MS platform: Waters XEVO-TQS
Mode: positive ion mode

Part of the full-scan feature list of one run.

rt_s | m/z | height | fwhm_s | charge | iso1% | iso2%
24 | 734.376 | 2.7e7 | 19 | - | - | -
25 | 715.302 | 2.5e7 | 30 | - | - | -
26 | 712.550 | 2.8e7 | 39 | - | - | -
27 | 612.377 | 2.5e7 | 16 | - | - | -
29 | 585.237 | 2.5e7 | 25 | - | - | -
32 | 694.756 | 2.5e7 | 23 | - | - | -
33 | 585.173 | 2.5e7 | 15 | - | - | -
33 | 833.778 | 2.4e7 | 13 | - | - | -
39 | 240.074 | 2.6e7 | 23 | - | - | -
40 | 536.269 | 2.7e7 | 54 | - | - | -
42 | 585.109 | 2.6e7 | 16 | - | - | -
42 | 585.237 | 2.4e7 | 14 | - | - | -
48 | 487.749 | 2.6e7 | 55 | - | - | -
50 | 612.377 | 2.5e7 | 25 | - | - | -
53 | 831.602 | 2.5e7 | 38 | - | - | -
54 | 715.302 | 2.4e7 | 7 | - | - | -
56 | 833.970 | 2.7e7 | 30 | - | - | -
61 | 734.376 | 2.6e7 | 31 | - | - | -
61 | 833.906 | 2.5e7 | 30 | - | - | -
62 | 240.010 | 2.6e7 | 24 | - | - | -
62 | 834.098 | 2.5e7 | 17 | - | - | -
64 | 686.435 | 2.5e7 | 32 | - | - | -
65 | 694.756 | 2.8e7 | 22 | - | - | -
65 | 832.306 | 2.7e7 | 39 | - | - | -
65 | 409.525 | 2.6e7 | 19 | - | - | -
69 | 694.692 | 2.6e7 | 37 | - | - | -
69 | 585.237 | 2.5e7 | 11 | - | - | -
72 | 240.138 | 2.6e7 | 14 | - | - | -
73 | 712.550 | 2.5e7 | 10 | - | - | -
73 | 715.302 | 2.4e7 | 14 | - | - | -
78 | 239.946 | 2.5e7 | 14 | - | - | -
83 | 611.609 | 3.1e7 | 8 | - | - | -
85 | 452.926 | 1.3e8 | 21 | - | - | -
85 | 452.990 | 1.3e8 | 21 | - | - | -
85 | 453.374 | 1.3e8 | 19 | - | - | -
85 | 453.310 | 1.3e8 | 21 | - | - | -
85 | 453.054 | 1.3e8 | 21 | - | - | -
85 | 453.246 | 1.3e8 | 21 | - | - | -
85 | 452.606 | 1.3e8 | 19 | - | - | -
85 | 453.182 | 1.3e8 | 21 | - | - | -
85 | 453.118 | 1.3e8 | 21 | - | - | -
85 | 452.798 | 1.3e8 | 21 | - | - | -
85 | 452.862 | 1.3e8 | 21 | - | - | -
85 | 452.734 | 1.3e8 | 21 | - | - | -
85 | 452.670 | 1.3e8 | 21 | - | - | -
85 | 453.438 | 1.3e8 | 18 | - | - | -
85 | 453.502 | 1.2e8 | 7 | - | - | -
85 | 452.542 | 1.2e8 | 19 | - | - | -
85 | 453.566 | 1.0e8 | 7 | - | - | -
85 | 453.630 | 8.7e7 | 7 | - | - | -
85 | 415.030 | 8.7e7 | 7 | - | - | -
85 | 454.206 | 8.5e7 | 7 | - | - | -
85 | 454.142 | 8.3e7 | 7 | - | - | -
85 | 415.222 | 8.3e7 | 7 | - | - | -
85 | 415.094 | 8.3e7 | 7 | - | - | -
85 | 453.950 | 8.3e7 | 7 | - | - | -
85 | 453.694 | 8.1e7 | 7 | - | - | -
85 | 453.758 | 8.0e7 | 7 | - | - | -
85 | 415.158 | 8.0e7 | 7 | - | - | -
85 | 454.014 | 8.0e7 | 7 | - | - | -
85 | 453.822 | 7.7e7 | 6 | - | - | -
85 | 454.078 | 7.6e7 | 7 | - | - | -
85 | 453.886 | 7.5e7 | 6 | - | - | -
85 | 454.270 | 7.4e7 | 7 | - | - | -
85 | 454.334 | 6.5e7 | 6 | - | - | -
85 | 414.710 | 6.0e7 | 6 | - | - | -
85 | 454.398 | 5.7e7 | 6 | - | - | -
85 | 148.972 | 5.5e7 | 18 | - | - | -
85 | 149.036 | 5.5e7 | 6 | - | - | -
85 | 149.100 | 5.5e7 | 6 | - | - | -
85 | 414.646 | 5.3e7 | 6 | - | - | -
85 | 149.164 | 5.0e7 | 18 | - | - | -
85 | 148.716 | 5.0e7 | 6 | - | - | -
85 | 148.844 | 4.9e7 | 18 | - | - | -
85 | 148.780 | 4.8e7 | 6 | - | - | -
85 | 454.462 | 4.7e7 | 6 | - | - | -
85 | 149.228 | 4.6e7 | 18 | - | - | -
85 | 148.652 | 4.6e7 | 17 | - | - | -
85 | 454.526 | 4.0e7 | 16 | - | - | -
85 | 454.782 | 4.0e7 | 15 | - | - | -
85 | 149.292 | 3.9e7 | 18 | - | - | -
85 | 454.654 | 3.8e7 | 16 | - | - | -
85 | 455.102 | 3.8e7 | 16 | - | - | -
85 | 454.590 | 3.8e7 | 17 | - | - | -
85 | 454.910 | 3.7e7 | 16 | - | - | -
85 | 683.490 | 3.6e7 | 9 | - | - | -
85 | 759.211 | 3.2e7 | 7 | - | - | -
85 | 760.043 | 3.0e7 | 9 | - | - | -
85 | 759.979 | 3.0e7 | 7 | - | - | -
85 | 759.915 | 2.8e7 | 9 | - | - | -
85 | 759.851 | 2.8e7 | 8 | - | - | -
85 | 759.659 | 2.7e7 | 8 | - | - | -
85 | 757.547 | 2.6e7 | 8 | - | - | -
85 | 759.275 | 2.6e7 | 8 | - | - | -
86 | 414.966 | 8.1e7 | 7 | - | - | -
86 | 415.286 | 7.8e7 | 7 | - | - | -
86 | 414.902 | 7.6e7 | 7 | - | - | -
86 | 414.838 | 7.2e7 | 7 | - | - | -
86 | 609.817 | 7.0e7 | 10 | - | - | -
86 | 414.774 | 6.8e7 | 7 | - | - | -
